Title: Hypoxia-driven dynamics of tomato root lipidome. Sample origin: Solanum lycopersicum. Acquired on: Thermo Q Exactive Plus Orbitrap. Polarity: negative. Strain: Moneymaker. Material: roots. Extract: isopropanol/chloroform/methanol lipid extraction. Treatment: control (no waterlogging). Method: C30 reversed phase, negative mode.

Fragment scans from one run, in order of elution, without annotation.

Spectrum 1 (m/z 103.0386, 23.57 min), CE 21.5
57.033 | 100
59.049 | 16
70.069 | 10
92.001 | 11
103.038 | 31

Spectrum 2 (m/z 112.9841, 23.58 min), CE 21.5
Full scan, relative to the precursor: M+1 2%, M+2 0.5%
68.994 | 100
112.984 | 10

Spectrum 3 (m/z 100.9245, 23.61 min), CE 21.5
99.924 | 34
100.902 | 1
100.924 | 38
100.932 | 100
100.944 | 14

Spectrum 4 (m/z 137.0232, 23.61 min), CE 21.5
93.033 | 100
93.044 | 49
137.023 | 98

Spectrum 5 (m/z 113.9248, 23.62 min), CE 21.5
59.049 | 5
68.994 | 100
69.998 | 77
97.930 | 10
113.925 | 90

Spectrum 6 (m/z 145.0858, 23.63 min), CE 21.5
83.049 | 4
99.080 | 1
99.924 | 2
100.932 | 43
101.060 | 4
101.932 | 5
115.919 | 100
116.919 | 10
116.927 | 4
145.086 | 2

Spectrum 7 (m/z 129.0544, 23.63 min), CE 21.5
71.074 | 100
71.078 | 67
80.115 | 28
85.028 | 52
96.034 | 27
127.158 | 24

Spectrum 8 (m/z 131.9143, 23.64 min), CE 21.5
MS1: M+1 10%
57.279 | 2
70.564 | 7
70.569 | 4
87.365 | 1
99.924 | 8
100.932 | 6
115.919 | 100

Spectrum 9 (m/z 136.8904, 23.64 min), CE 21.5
61.916 | 3
66.025 | 4
72.056 | 3
93.033 | 13
93.044 | 11
111.124 | 4
136.891 | 100

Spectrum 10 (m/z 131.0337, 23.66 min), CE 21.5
82.114 | 8
85.064 | 15
87.043 | 41
99.924 | 32
113.925 | 100
131.034 | 25

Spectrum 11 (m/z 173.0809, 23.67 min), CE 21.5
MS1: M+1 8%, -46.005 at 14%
84.932 | 5
87.917 | 5
111.080 | 55
113.894 | 6
116.927 | 6
117.028 | 6
129.878 | 11
156.893 | 6
173.081 | 100

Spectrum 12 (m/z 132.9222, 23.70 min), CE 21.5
100.932 | 6
115.919 | 100
116.919 | 5
132.922 | 21

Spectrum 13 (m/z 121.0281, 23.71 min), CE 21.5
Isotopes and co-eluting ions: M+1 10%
65.051 | 3
94.028 | 4
107.077 | 3
121.028 | 100

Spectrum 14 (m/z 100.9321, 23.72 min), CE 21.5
71.074 | 5
100.932 | 100

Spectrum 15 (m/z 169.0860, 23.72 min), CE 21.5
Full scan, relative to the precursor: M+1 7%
70.955 | 26
70.958 | 7
71.049 | 7
125.096 | 100
169.086 | 27

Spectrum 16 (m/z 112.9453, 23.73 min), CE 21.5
59.049 | 1
68.994 | 100

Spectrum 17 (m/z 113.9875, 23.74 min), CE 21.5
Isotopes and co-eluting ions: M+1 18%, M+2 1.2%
59.049 | 6
68.994 | 100
69.998 | 84
70.950 | 9
70.955 | 9
97.929 | 4
102.139 | 3
113.987 | 21

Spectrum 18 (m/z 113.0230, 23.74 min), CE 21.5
59.049 | 1
68.994 | 100

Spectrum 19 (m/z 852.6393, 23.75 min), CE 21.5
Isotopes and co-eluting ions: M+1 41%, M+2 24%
91.046 | 4
96.892 | 4
100.932 | 14
115.919 | 43
157.076 | 4
158.974 | 100
159.076 | 4
336.034 | 5
486.328 | 4

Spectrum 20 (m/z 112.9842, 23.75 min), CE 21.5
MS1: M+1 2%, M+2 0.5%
59.049 | 2
68.994 | 100
70.304 | 2
112.984 | 9

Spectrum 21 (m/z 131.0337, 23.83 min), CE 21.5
61.017 | 25
85.064 | 42
87.044 | 100
113.925 | 66
131.033 | 49

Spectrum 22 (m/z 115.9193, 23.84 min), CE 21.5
70.895 | 4
99.924 | 11
115.919 | 100

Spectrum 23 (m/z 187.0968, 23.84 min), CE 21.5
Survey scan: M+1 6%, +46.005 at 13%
125.096 | 56
143.897 | 9
158.892 | 4
159.893 | 13
187.097 | 100

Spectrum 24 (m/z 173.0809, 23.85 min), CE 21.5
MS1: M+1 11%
70.103 | 65
111.044 | 5
111.080 | 41
173.081 | 100

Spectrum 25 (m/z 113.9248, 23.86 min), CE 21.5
62.952 | 3
68.994 | 100
69.998 | 92
97.930 | 5
113.925 | 45

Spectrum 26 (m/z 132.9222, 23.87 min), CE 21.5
97.103 | 2
100.932 | 4
109.964 | 1
115.919 | 100
116.919 | 4
132.922 | 18

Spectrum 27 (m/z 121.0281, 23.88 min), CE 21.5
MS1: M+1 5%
70.916 | 15
73.554 | 3
94.685 | 3
108.545 | 3
121.028 | 100

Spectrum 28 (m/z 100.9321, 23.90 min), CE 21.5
70.037 | 12
100.932 | 100

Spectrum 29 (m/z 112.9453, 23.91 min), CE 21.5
59.049 | 2
68.994 | 100

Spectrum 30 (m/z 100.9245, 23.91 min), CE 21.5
99.924 | 35
100.925 | 34
100.932 | 100
100.944 | 16

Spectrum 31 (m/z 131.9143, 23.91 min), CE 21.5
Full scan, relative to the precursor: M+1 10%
59.014 | 2
97.047 | 2
99.924 | 10
100.932 | 8
115.919 | 100

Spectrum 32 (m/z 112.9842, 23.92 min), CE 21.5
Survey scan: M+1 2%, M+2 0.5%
59.049 | 1
68.994 | 100
70.935 | 1
112.984 | 10

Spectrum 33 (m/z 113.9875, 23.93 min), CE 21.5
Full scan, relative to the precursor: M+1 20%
57.033 | 2
59.049 | 5
68.994 | 100
69.998 | 88
72.019 | 2
97.930 | 9
113.988 | 18

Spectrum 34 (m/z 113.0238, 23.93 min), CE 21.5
59.049 | 2
68.994 | 100

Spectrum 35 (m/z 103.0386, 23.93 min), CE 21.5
57.033 | 100
59.049 | 17
100.925 | 13
103.039 | 28

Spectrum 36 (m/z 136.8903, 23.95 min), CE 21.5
93.033 | 10
93.044 | 6
126.020 | 3
136.890 | 100

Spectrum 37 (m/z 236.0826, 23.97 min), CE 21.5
91.930 | 36
103.919 | 25
161.893 | 13
162.893 | 16
174.008 | 22
176.025 | 64
178.040 | 100
203.941 | 27
204.940 | 31
236.083 | 37

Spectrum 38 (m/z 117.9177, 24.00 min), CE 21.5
51.952 | 1
54.961 | 2
71.012 | 8
99.924 | 100
100.924 | 15
101.923 | 4
117.918 | 36

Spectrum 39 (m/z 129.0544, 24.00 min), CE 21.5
62.944 | 46
72.028 | 43
80.020 | 43
85.028 | 100
99.924 | 70

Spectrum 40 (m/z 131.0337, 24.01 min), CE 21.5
85.064 | 25
87.044 | 35
99.055 | 10
99.924 | 45
113.925 | 100
125.908 | 10
131.034 | 17

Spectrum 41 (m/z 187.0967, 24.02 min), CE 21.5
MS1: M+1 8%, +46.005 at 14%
55.914 | 3
94.031 | 3
99.924 | 3
113.925 | 5
115.920 | 5
125.096 | 49
142.897 | 15
143.898 | 20
158.892 | 20
159.893 | 24
187.097 | 100

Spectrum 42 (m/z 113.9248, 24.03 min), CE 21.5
59.049 | 5
68.994 | 100
69.013 | 57
69.998 | 83
97.930 | 8
113.925 | 91

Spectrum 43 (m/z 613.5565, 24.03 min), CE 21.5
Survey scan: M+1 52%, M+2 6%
546.881 | 1
569.565 | 7
605.161 | 1
613.556 | 100

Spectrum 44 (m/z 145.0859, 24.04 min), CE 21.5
83.049 | 3
99.925 | 3
100.932 | 54
101.059 | 3
101.932 | 5
115.919 | 100
116.919 | 11
116.927 | 5
145.085 | 2

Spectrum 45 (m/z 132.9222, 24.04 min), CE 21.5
100.932 | 6
115.919 | 100
116.920 | 4
132.922 | 20

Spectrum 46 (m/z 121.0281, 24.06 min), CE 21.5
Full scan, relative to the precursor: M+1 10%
68.007 | 3
78.905 | 3
80.876 | 3
81.026 | 3
91.116 | 3
121.028 | 100

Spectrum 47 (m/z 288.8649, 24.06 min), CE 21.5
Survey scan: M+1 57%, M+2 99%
54.251 | 6
61.628 | 6
61.642 | 6
64.109 | 7
67.431 | 6
71.217 | 12
71.223 | 22
71.227 | 12
82.440 | 6
91.232 | 6
111.342 | 7
124.210 | 5
161.475 | 7
162.588 | 6
190.919 | 8
191.749 | 6
256.875 | 100

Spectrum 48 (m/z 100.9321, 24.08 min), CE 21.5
90.881 | 1
98.054 | 1
100.932 | 100

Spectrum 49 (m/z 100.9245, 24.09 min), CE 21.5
66.904 | 2
70.953 | 6
70.957 | 7
100.925 | 100

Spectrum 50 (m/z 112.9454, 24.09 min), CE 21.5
59.049 | 1
68.994 | 100

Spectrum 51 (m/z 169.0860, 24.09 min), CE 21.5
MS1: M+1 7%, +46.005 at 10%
71.049 | 11
123.081 | 6
125.096 | 100
169.085 | 33
